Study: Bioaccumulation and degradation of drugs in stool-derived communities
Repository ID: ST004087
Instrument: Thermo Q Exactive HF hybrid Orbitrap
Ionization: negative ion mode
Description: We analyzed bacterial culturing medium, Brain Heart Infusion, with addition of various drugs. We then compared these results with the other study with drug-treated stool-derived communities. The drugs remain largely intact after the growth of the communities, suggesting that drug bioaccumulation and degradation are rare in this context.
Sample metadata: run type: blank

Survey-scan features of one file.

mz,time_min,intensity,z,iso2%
421.2086,0.42,1.4e5,-,-
319.2315,0.42,1.3e5,-,-
152.9963,0.42,1.3e5,-,-
371.1344,0.42,1.2e5,-,-
189.0177,0.42,1.2e5,-,-
297.0370,0.42,1.1e5,-,-
297.1533,0.42,9.5e4,-,-
415.1605,0.42,9.3e4,-,-
363.0288,0.42,8.5e4,-,-
189.9312,0.43,1.7e5,-,-
87.9245,0.43,1.7e5,-,-
331.1028,0.43,1.6e5,-,-
145.9411,0.44,1.2e5,-,-
219.0873,0.44,1.1e5,-,-
364.1252,0.44,7.6e4,-,-
103.9194,0.44,7.4e4,-,-
408.1513,0.44,7.3e4,-,-
207.9183,0.45,2.3e5,-,-
99.9249,0.45,1.5e5,-,-
350.1096,0.45,1.2e5,-,-
129.9356,0.45,9.7e4,-,-
323.0904,0.45,7.3e4,-,-
241.8990,0.45,7.2e4,-,-
139.0142,0.45,7.0e4,-,-
219.8453,0.45,6.9e4,-,-
207.8365,0.45,6.9e4,-,-
98.9383,0.45,5.7e4,-,-
352.1249,0.45,5.4e4,-,-
133.9910,0.45,4.9e4,-,-
132.9227,0.45,4.8e4,-,-
309.1113,0.45,4.1e4,-,-
248.9219,0.46,1.7e5,-,-
259.8164,0.46,1.6e5,-,-
362.8757,0.46,1.6e5,-,-
117.9279,0.46,1.4e5,-,-
216.8767,0.46,1.2e5,-,-
315.8335,0.46,1.1e5,-,-
197.8894,0.46,9.9e4,-,-
221.9027,0.46,9.1e4,-,-
141.8673,0.46,8.7e4,-,-
131.9436,0.46,7.7e4,-,-
163.9282,0.46,7.6e4,-,-
194.9052,0.46,7.4e4,-,-
123.9013,0.46,5.4e4,-,-
185.8652,0.46,5.3e4,-,-
113.9254,0.46,5.3e4,-,-
110.9749,0.46,5.2e4,-,-
159.1020,0.47,1.9e5,-,-
199.8047,0.47,1.5e5,-,-
253.0848,0.47,7.4e4,-,-
165.0220,0.47,7.1e4,-,-
233.9300,0.47,6.8e4,-,-
191.8546,0.47,6.0e4,-,-
114.9332,0.47,6.0e4,-,-
160.9349,0.47,5.9e4,-,-
143.8645,0.47,4.7e4,-,-
239.0538,0.48,8.6e4,-,-
207.1388,0.48,6.2e4,-,-
82.9533,0.48,5.5e4,-,-
307.0202,0.48,4.3e4,-,-
225.0767,0.48,2.3e5,-,-
347.0068,0.48,2.1e5,-,-
181.0865,0.48,1.5e5,-,-
148.0431,0.48,1.1e5,-,-
229.9371,0.48,9.5e4,-,-
109.0651,0.48,9.5e4,-,-
158.8462,0.48,4.3e4,-,-
131.0899,0.49,8.0e4,-,-
260.9707,0.49,7.6e4,-,-
274.9962,0.49,6.8e4,-,-
195.0659,0.49,5.6e4,-,-
276.0178,0.49,5.3e4,-,-
193.0502,0.49,5.1e4,-,-
205.0088,0.50,1.2e5,-,-
272.9706,0.50,8.6e4,-,-
111.0080,0.50,8.3e4,-,-
369.0357,0.50,7.0e4,-,-
285.0170,0.50,5.4e4,-,-
321.8723,0.50,5.3e4,-,-
405.0171,0.50,5.1e4,-,-
182.0455,0.50,5.0e4,-,-
218.9883,0.50,4.0e4,-,-
401.0421,0.50,4.0e4,-,-
279.0078,0.50,3.9e4,-,-
83.0493,0.50,1.9e5,-,-
111.0807,0.50,1.7e5,-,-
303.1817,0.50,6.4e4,-,-
257.1244,0.50,5.6e4,-,-
173.0227,0.50,5.4e4,-,-
123.0808,0.50,5.2e4,-,-
263.0143,0.50,4.0e4,-,-
315.0347,0.51,1.7e5,-,-
157.0864,0.51,1.6e5,-,-
401.1067,0.51,7.2e4,-,-
343.1020,0.51,6.3e4,-,-
297.1532,0.51,6.0e4,-,-
265.0108,0.51,5.8e4,-,-
331.1022,0.51,5.7e4,-,-
179.0345,0.51,4.9e4,-,-
118.0402,0.51,4.5e4,-,-
145.9230,0.51,4.3e4,-,-
128.0709,0.51,3.8e4,-,-
155.0344,0.52,1.3e5,-,-
301.2021,0.52,1.1e5,-,-
341.0046,0.52,7.0e4,-,-
329.1973,0.52,4.1e4,-,-
231.0061,0.52,3.9e4,-,-
189.0764,0.53,2.1e5,-,-
256.1128,0.53,1.2e5,-,-
301.0384,0.53,1.0e5,-,-
361.0232,0.53,6.1e4,-,-
311.0154,0.53,4.0e4,-,-
175.0607,0.53,2.1e5,-,-
199.0608,0.53,1.8e5,-,-
241.9523,0.53,9.0e4,-,-
329.0859,0.53,8.2e4,-,-
403.1613,0.53,6.9e4,-,-
245.0666,0.53,5.5e4,-,-
345.1186,0.53,4.8e4,-,-
387.1282,0.53,4.3e4,-,-
140.0346,0.53,3.4e4,-,-
241.9887,0.54,2.0e5,-,-
204.9720,0.54,1.7e5,-,-
217.0716,0.54,1.6e5,-,-
216.9802,0.54,1.6e5,-,-
299.9943,0.54,1.6e5,-,-
171.0109,0.54,1.4e5,-,-
273.0594,0.54,1.2e5,-,-
315.0177,0.54,1.1e5,-,-
286.9363,0.54,1.0e5,-,-
312.9342,0.54,9.6e4,-,-
373.9950,0.54,9.3e4,-,-
415.2017,0.54,8.4e4,-,-
341.1227,0.54,7.8e4,-,-
375.1298,0.54,7.5e4,-,-
419.0651,0.54,7.5e4,-,-
283.9312,0.54,7.4e4,-,-
255.0489,0.54,7.4e4,-,-
303.9890,0.54,7.2e4,-,-
184.0658,0.54,7.1e4,-,-
242.9895,0.54,5.9e4,-,-
405.1768,0.54,5.0e4,-,-
258.1067,0.54,4.8e4,-,-
235.0036,0.54,4.2e4,-,-
227.0535,0.55,2.1e5,-,-
261.1344,0.55,9.9e4,-,-
221.0665,0.55,7.9e4,-,-
287.0133,0.55,6.9e4,-,-
231.0679,0.55,6.2e4,-,-
389.1443,0.55,5.7e4,-,-
109.0399,0.55,5.7e4,-,-
403.1227,0.55,5.3e4,-,-
221.0240,0.55,5.0e4,-,-
85.0286,0.55,1.9e5,-,-
284.9392,0.55,1.3e5,-,-
273.0073,0.55,1.1e5,-,-
203.1285,0.55,1.1e5,-,-
267.0875,0.55,8.8e4,-,-
91.0186,0.55,8.1e4,-,-
404.9214,0.55,7.8e4,-,-
190.9757,0.55,7.5e4,-,-
304.9967,0.55,7.3e4,-,-
141.0161,0.55,7.1e4,-,-
191.9279,0.55,7.1e4,-,-
206.9691,0.55,6.4e4,-,-
332.1810,0.55,5.6e4,-,-
295.0410,0.55,5.6e4,-,-
285.0369,0.55,4.4e4,-,-
367.0208,0.55,3.8e4,-,-
259.1551,0.56,1.2e5,-,-
367.0036,0.56,5.4e4,-,-
98.9549,0.56,4.3e4,-,-
286.9862,0.57,1.9e5,-,-
71.0129,0.57,1.1e5,-,-
301.0546,0.57,7.1e4,-,-
429.0365,0.57,3.8e4,-,-
445.0316,0.57,3.5e4,-,-
247.1187,0.57,1.6e5,-,-
422.1905,0.57,8.6e4,-,-
185.0451,0.57,8.5e4,-,-
149.9939,0.57,6.8e4,-,-
95.0242,0.57,6.5e4,-,-
345.0804,0.57,5.9e4,-,-
186.1130,0.57,4.9e4,-,-
139.0142,0.57,4.8e4,-,-
187.9284,0.57,4.8e4,-,-
90.9327,0.57,4.8e4,-,-
337.0124,0.57,4.2e4,-,-
265.8507,0.57,3.9e4,-,-
106.0402,0.57,3.9e4,-,-
193.0089,0.58,6.1e4,-,-
235.0198,0.58,5.0e4,-,-
482.7895,0.58,5.0e4,-,-
276.9572,0.58,4.5e4,-,-
92.0245,0.58,3.3e4,-,-
164.0159,0.58,2.9e4,-,-
401.0585,0.59,1.2e5,-,-
369.0191,0.59,5.1e4,-,-
331.0124,0.59,4.7e4,-,-
153.0299,0.59,4.5e4,-,-
